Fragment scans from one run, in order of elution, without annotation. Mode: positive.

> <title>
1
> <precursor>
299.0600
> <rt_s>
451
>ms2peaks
[282.9648]=100
[281.1564]=66
[239.1624]=25
[224.9792]=20
[253.1290]=17
[199.0356]=13
[193.1891]=12
[210.9893]=8
[263.2047]=7
[155.1593]=6
$$$$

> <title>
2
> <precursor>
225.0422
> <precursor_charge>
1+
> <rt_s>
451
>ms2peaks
[209.0287]=100
[166.9569]=83
[211.0080]=21
[207.1486]=16
[179.1057]=14
[125.0708]=12
[105.0331]=11
[123.0810]=8
[164.9289]=8
[207.1003]=8
$$$$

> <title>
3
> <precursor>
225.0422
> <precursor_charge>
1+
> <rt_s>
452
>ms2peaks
[207.0653]=100
[209.0901]=75
[165.1146]=23
[179.0948]=16
[197.0161]=16
[206.2419]=12
[124.0234]=9
[183.0149]=9
[211.0561]=8
[167.1236]=8
$$$$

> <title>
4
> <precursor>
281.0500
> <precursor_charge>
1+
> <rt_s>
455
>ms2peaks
[281.0508]=100
[265.0197]=3
[150.0263]=1
[165.8279]=1
[244.9637]=1
[213.0604]=1
[248.9805]=1
[181.1489]=1
[245.2579]=1
$$$$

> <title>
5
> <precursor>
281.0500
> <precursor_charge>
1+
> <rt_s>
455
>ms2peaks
[263.1225]=100
[207.0962]=54
[245.1298]=23
[205.1746]=17
[206.1250]=17
[181.1382]=10
[151.1659]=10
[122.9500]=8
[149.9893]=8
[193.0786]=6
$$$$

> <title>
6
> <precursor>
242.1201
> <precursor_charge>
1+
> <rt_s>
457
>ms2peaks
[182.0576]=100
[224.1505]=76
[225.2363]=36
[206.1133]=35
[200.1838]=26
[223.1359]=22
[184.2110]=19
[186.1358]=16
[144.8570]=14
[123.1187]=13
$$$$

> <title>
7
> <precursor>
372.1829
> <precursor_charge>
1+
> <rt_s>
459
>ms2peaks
[372.1833]=100
[186.0579]=1
[330.8458]=1
$$$$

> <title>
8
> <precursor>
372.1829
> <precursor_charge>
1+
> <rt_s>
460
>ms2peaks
[355.1933]=100
[356.0762]=87
[354.2719]=83
[269.3166]=28
[186.0994]=22
[283.3497]=22
[147.0798]=19
[313.1915]=19
[288.2865]=18
[249.2664]=18
$$$$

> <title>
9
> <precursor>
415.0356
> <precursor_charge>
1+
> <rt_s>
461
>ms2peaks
[327.0276]=100
[397.3737]=97
[357.1845]=83
[255.0906]=29
[396.3053]=27
[345.0201]=18
[355.4055]=16
[301.2268]=13
[330.1122]=13
[267.2217]=12
$$$$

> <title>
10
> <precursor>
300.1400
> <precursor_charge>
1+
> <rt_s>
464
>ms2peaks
[283.0805]=100
[282.1232]=87
[258.9149]=42
[241.1357]=31
[240.0902]=29
[241.8340]=28
[164.8917]=21
[199.9249]=20
[245.1993]=16
[266.2577]=15
$$$$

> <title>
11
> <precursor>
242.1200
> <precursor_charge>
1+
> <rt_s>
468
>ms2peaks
[224.0534]=100
[200.1873]=41
[181.8186]=35
[225.1254]=35
[184.1783]=17
[183.2303]=13
[210.1959]=11
[149.9973]=11
[98.1324]=10
[128.0809]=10
$$$$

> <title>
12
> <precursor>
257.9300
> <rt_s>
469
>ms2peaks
[241.1683]=100
[240.2329]=42
[215.0275]=15
[223.1900]=14
[213.1369]=13
[212.0211]=12
[220.1983]=11
[239.2559]=10
[168.1862]=9
[217.1839]=9
$$$$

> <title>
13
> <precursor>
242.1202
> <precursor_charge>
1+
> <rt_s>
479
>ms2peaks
[223.8974]=100
[182.0879]=75
[225.0844]=48
[196.1925]=27
[183.9865]=17
[200.0908]=16
[219.0506]=14
[138.1319]=12
[168.0751]=10
[206.0316]=10
$$$$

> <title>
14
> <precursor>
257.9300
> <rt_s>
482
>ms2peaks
[240.2299]=100
[241.2166]=98
[230.1713]=34
[239.2035]=29
[225.0034]=26
[191.0519]=14
[215.1525]=13
[222.2114]=13
[223.1964]=12
[158.0816]=10
$$$$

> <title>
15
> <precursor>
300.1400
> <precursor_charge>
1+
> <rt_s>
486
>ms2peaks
[283.2048]=100
[282.2866]=95
[240.0221]=44
[211.1005]=16
[205.1128]=11
[124.9378]=11
[156.0533]=9
[101.0672]=8
[165.0150]=8
[258.1124]=8
$$$$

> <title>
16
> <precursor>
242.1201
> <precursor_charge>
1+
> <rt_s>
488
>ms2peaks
[224.1000]=100
[225.2336]=27
[182.1563]=23
[200.0714]=11
[183.1463]=10
[206.1828]=8
[153.1811]=8
[165.1849]=7
[211.0807]=7
[205.2604]=6
$$$$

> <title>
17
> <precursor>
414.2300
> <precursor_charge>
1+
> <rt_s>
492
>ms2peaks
[397.2599]=100
[396.2210]=70
[357.1087]=61
[300.9912]=59
[327.0532]=28
[353.8580]=24
[379.2184]=19
[395.3585]=18
[372.2821]=18
[328.8627]=17
$$$$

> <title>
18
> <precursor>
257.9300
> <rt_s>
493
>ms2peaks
[241.1212]=100
[240.2691]=42
[149.1449]=31
[239.1853]=24
[226.1910]=22
[215.0884]=22
[154.9967]=16
[201.2054]=14
[213.0865]=14
[198.1411]=13
$$$$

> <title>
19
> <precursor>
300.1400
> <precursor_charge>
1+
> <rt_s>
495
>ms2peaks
[283.2339]=100
[282.2295]=46
[240.0603]=24
[241.1196]=14
[198.0244]=13
[164.9536]=12
[212.1699]=11
[220.1812]=11
[174.0963]=9
[198.8480]=8
$$$$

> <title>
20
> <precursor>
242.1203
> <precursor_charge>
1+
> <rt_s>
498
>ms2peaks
[224.0428]=100
[199.9907]=63
[225.2571]=48
[182.0359]=28
[197.2540]=19
[201.1647]=17
[123.1089]=17
[223.2191]=14
[185.1260]=12
[213.9903]=11
$$$$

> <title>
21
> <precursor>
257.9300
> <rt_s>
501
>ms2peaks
[241.1882]=100
[240.1362]=40
[239.1740]=26
[180.1780]=10
[217.0457]=10
[161.0847]=9
[128.0899]=8
[170.1189]=7
[216.2112]=7
[172.0138]=7
$$$$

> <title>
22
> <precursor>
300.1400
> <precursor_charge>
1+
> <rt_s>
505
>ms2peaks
[283.2035]=100
[282.3199]=56
[240.1006]=22
[265.1187]=17
[214.9544]=14
[242.1223]=14
[241.1595]=12
[168.1210]=10
[137.0791]=10
[276.8842]=10
$$$$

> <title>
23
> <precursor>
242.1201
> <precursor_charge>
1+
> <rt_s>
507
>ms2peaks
[224.1348]=100
[182.1021]=59
[130.0688]=30
[225.1722]=26
[199.1700]=24
[198.1553]=20
[196.1193]=20
[200.0986]=17
[206.1649]=16
[225.7979]=13
$$$$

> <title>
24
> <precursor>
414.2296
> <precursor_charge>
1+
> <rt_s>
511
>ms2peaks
[301.1289]=100
[397.1877]=85
[357.1688]=82
[396.3231]=63
[329.0175]=39
[327.0616]=34
[395.3665]=27
[353.8297]=25
[354.9904]=24
[277.9620]=19
$$$$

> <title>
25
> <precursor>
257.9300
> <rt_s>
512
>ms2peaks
[240.1915]=100
[241.2072]=93
[212.8589]=38
[168.1355]=19
[215.1232]=16
[216.1211]=16
[155.1305]=14
[201.0834]=12
[151.1899]=12
[198.1414]=11
$$$$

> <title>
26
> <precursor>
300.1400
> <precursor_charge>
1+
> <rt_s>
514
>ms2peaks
[283.2096]=100
[282.3388]=27
[237.2256]=19
[240.1029]=16
[241.0302]=16
[242.1662]=13
[215.1143]=11
[158.9196]=11
[165.2126]=9
[156.8730]=9
$$$$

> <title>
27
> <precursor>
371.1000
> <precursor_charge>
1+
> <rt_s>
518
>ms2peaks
[285.0093]=100
[355.0694]=87
[266.9986]=60
[281.0514]=10
[149.0445]=6
[299.0606]=5
[339.0383]=4
[268.9778]=4
$$$$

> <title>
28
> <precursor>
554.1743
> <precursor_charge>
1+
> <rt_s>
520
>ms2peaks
[371.1364]=100
[537.4044]=83
[536.5938]=47
[494.1590]=37
[519.2341]=36
[535.8305]=23
[496.1317]=21
[469.0902]=18
[313.2427]=15
[418.0182]=14
$$$$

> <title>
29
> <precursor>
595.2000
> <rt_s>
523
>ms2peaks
[577.3900]=100
[510.0347]=70
[535.2526]=62
[537.2764]=41
[578.4740]=38
[497.3063]=35
[459.1677]=32
[586.6753]=27
[551.1435]=27
[549.6281]=26
$$$$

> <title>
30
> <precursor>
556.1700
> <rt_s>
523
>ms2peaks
[539.3109]=100
[538.4126]=40
[371.2290]=37
[471.0029]=27
[493.2001]=16
[537.5146]=16
[495.9900]=15
[547.6752]=9
[420.9701]=9
[256.2154]=9
$$$$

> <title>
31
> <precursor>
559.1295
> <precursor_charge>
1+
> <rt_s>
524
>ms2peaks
[549.9863]=100
[541.4218]=62
[542.3433]=19
[499.1292]=18
[540.3006]=16
[551.0438]=14
[501.1269]=9
[474.1880]=8
[471.3340]=8
[458.9940]=8
$$$$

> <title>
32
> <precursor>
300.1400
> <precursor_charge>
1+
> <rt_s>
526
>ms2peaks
[283.2578]=100
[282.3180]=77
[81.0948]=18
[272.1478]=13
[180.9895]=11
[245.0998]=10
[253.8995]=9
[168.0525]=9
[241.2493]=8
[258.0313]=7
$$$$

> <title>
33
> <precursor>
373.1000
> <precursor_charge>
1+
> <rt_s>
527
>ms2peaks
[357.0674]=100
[287.0061]=84
[268.9962]=57
[283.2625]=23
[285.0088]=21
[286.0096]=16
[266.9973]=14
[159.1813]=10
[205.8046]=8
[248.9083]=8
$$$$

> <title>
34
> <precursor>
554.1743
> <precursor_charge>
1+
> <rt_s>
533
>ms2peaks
[537.3142]=100
[536.3066]=73
[469.0712]=39
[494.1790]=33
[535.2989]=20
[313.1244]=20
[491.2730]=18
[519.5425]=18
[493.2476]=15
[477.3867]=14
$$$$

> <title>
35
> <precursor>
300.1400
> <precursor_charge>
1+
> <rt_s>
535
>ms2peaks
[283.2010]=100
[282.1735]=24
[254.2788]=13
[258.0887]=12
[176.0340]=11
[241.2155]=11
[154.1060]=10
[128.0287]=9
[164.9321]=8
[151.9886]=8
$$$$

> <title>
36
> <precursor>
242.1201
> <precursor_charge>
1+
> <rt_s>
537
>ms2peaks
[182.0339]=100
[224.1683]=94
[182.9972]=25
[225.1609]=22
[195.8486]=21
[156.0232]=17
[121.0544]=16
[172.1766]=11
[108.0219]=10
[199.0767]=9
$$$$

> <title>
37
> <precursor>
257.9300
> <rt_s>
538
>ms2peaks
[241.1097]=100
[240.1191]=37
[197.0533]=14
[239.0967]=13
[186.0806]=11
[201.1447]=10
[170.1227]=9
[188.1262]=7
[167.1158]=6
[87.0841]=5
$$$$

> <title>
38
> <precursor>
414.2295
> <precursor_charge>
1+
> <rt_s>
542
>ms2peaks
[396.2191]=100
[397.3264]=94
[301.2685]=82
[328.9939]=55
[357.2063]=46
[302.2252]=33
[395.3470]=31
[355.1683]=19
[278.0210]=16
[123.9736]=15
$$$$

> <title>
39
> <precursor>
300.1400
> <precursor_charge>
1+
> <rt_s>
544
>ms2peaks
[283.2435]=100
[282.1970]=43
[240.1411]=37
[240.9944]=28
[254.2804]=22
[212.1470]=18
[114.0601]=16
[258.2467]=12
[227.1095]=12
[97.0232]=11
$$$$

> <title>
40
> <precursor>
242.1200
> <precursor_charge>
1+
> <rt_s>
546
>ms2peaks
[224.1172]=100
[181.9902]=53
[225.1013]=45
[200.0089]=26
[127.0068]=20
[126.0690]=19
[196.1373]=14
[197.1843]=14
[207.1028]=13
[210.2462]=12
$$$$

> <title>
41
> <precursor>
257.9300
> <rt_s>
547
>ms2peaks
[241.2554]=100
[128.9698]=20
[215.0624]=19
[198.2131]=19
[212.1718]=15
[217.1766]=12
[165.0545]=12
[186.1645]=11
[230.0506]=11
[168.0585]=11
$$$$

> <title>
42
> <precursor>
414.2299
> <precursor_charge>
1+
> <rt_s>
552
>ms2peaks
[397.2965]=100
[357.1917]=82
[301.2438]=82
[395.6818]=43
[396.4221]=33
[329.0162]=24
[302.2403]=23
[354.2721]=20
[327.0172]=20
[405.9245]=18
$$$$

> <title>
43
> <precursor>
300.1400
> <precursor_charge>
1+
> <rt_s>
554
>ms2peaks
[283.1785]=100
[282.1576]=80
[254.7528]=23
[185.0477]=21
[153.1525]=17
[240.2445]=17
[257.9224]=10
[253.1526]=9
[139.0684]=9
[210.8392]=8
$$$$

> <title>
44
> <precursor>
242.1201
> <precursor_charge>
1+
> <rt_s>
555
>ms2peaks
[224.1876]=100
[182.1415]=92
[225.0625]=55
[200.1581]=37
[196.1401]=33
[214.2191]=20
[97.9704]=19
[184.1896]=15
[206.1323]=15
[153.9467]=15
$$$$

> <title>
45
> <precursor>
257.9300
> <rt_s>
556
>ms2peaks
[241.0585]=100
[240.1332]=47
[158.0547]=37
[138.0684]=22
[147.1222]=19
[215.2391]=17
[222.2508]=17
[197.9745]=15
[216.0363]=15
[201.1839]=14
$$$$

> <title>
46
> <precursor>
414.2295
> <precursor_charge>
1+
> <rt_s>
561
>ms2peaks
[397.2876]=100
[301.2479]=93
[396.3882]=80
[357.1399]=72
[328.8310]=52
[302.1703]=31
[395.4645]=27
[354.2528]=26
[379.3803]=25
[350.9716]=20
$$$$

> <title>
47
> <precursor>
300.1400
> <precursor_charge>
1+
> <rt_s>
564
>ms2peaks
[283.2545]=100
[282.2974]=80
[257.9622]=36
[164.9594]=21
[123.1084]=17
[236.1263]=14
[255.8405]=14
[214.9879]=11
[243.8857]=10
[225.1590]=9
$$$$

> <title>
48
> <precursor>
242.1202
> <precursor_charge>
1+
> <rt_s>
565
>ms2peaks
[224.1916]=100
[182.1208]=75
[225.1741]=33
[200.1019]=28
[152.1354]=22
[195.1690]=17
[206.1936]=15
[181.2239]=14
[183.0854]=12
[169.1411]=11
$$$$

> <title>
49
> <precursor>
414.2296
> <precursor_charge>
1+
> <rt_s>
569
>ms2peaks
[397.2556]=100
[301.0894]=79
[396.3926]=53
[357.1086]=52
[395.6750]=44
[302.1196]=42
[329.0063]=34
[378.3625]=25
[329.9944]=24
[356.0890]=21
$$$$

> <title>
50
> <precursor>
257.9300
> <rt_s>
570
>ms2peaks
[241.0763]=100
[240.1813]=57
[178.9908]=13
[226.1889]=10
[215.1401]=10
[222.1967]=10
[212.1212]=9
[197.2485]=9
[199.1400]=8
[198.0168]=8
$$$$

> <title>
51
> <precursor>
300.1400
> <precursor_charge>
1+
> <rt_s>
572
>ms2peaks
[283.3456]=100
[282.2308]=82
[183.0572]=47
[239.0631]=38
[124.0756]=38
[168.0347]=25
[240.0543]=24
[99.1119]=24
[211.2037]=23
[242.2269]=21
$$$$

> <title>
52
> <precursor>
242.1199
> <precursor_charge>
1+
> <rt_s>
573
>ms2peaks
[224.0829]=100
[225.1061]=76
[182.1623]=65
[200.2295]=21
[196.0747]=16
[80.9348]=16
[128.0154]=10
[170.0478]=9
[137.0747]=8
[198.1712]=7
$$$$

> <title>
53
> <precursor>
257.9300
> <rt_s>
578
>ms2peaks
[241.1948]=100
[240.2514]=84
[197.0869]=33
[198.1070]=20
[239.2196]=17
[223.2081]=13
[201.1736]=12
[230.2375]=12
[217.1182]=9
[180.0978]=9
$$$$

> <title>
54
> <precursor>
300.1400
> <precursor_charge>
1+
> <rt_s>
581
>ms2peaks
[283.3122]=100
[282.2299]=84
[212.1596]=13
[264.0733]=13
[179.1052]=11
[248.1301]=11
[267.7786]=10
[174.1651]=10
[258.1702]=9
[243.2332]=9
$$$$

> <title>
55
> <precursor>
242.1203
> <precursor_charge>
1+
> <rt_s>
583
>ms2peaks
[224.1527]=100
[184.2007]=41
[225.1032]=36
[183.1114]=36
[199.2474]=29
[200.0502]=28
[156.0798]=22
[81.0534]=22
[196.0857]=21
[182.2284]=18
$$$$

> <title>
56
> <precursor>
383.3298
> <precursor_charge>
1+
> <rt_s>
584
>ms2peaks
[365.3047]=100
[323.1350]=37
[295.1281]=14
[253.2584]=11
[163.1585]=9
[347.2976]=9
[366.3322]=8
[309.2156]=8
[324.0422]=7
[337.3433]=7
$$$$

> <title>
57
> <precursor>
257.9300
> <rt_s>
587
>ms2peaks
[241.2076]=100
[240.1662]=83
[239.0655]=28
[215.0010]=22
[201.1051]=11
[228.1003]=11
[137.1314]=9
[156.0970]=8
[179.0179]=8
[103.0390]=8
$$$$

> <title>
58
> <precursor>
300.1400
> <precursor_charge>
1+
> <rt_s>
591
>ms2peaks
[283.2276]=100
[282.1462]=67
[168.1458]=28
[212.0709]=26
[242.2247]=21
[141.0985]=18
[244.2310]=14
[214.2375]=14
[137.9147]=13
[265.2683]=13
$$$$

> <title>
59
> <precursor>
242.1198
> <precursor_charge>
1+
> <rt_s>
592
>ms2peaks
[224.1579]=100
[182.1398]=61
[225.1602]=40
[199.8025]=32
[198.2520]=10
[183.1535]=10
[197.2021]=10
[201.0354]=9
[134.0312]=5
[122.9970]=5
$$$$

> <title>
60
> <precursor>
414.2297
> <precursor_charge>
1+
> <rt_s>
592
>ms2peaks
[414.2304]=100
[301.1404]=6
[328.8336]=6
[189.0159]=1
[302.1438]=1
$$$$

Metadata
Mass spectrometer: LTQ Velos ETD
Sample: method: lipidomics LC-MS/MS positive mode; run type: blank
Study: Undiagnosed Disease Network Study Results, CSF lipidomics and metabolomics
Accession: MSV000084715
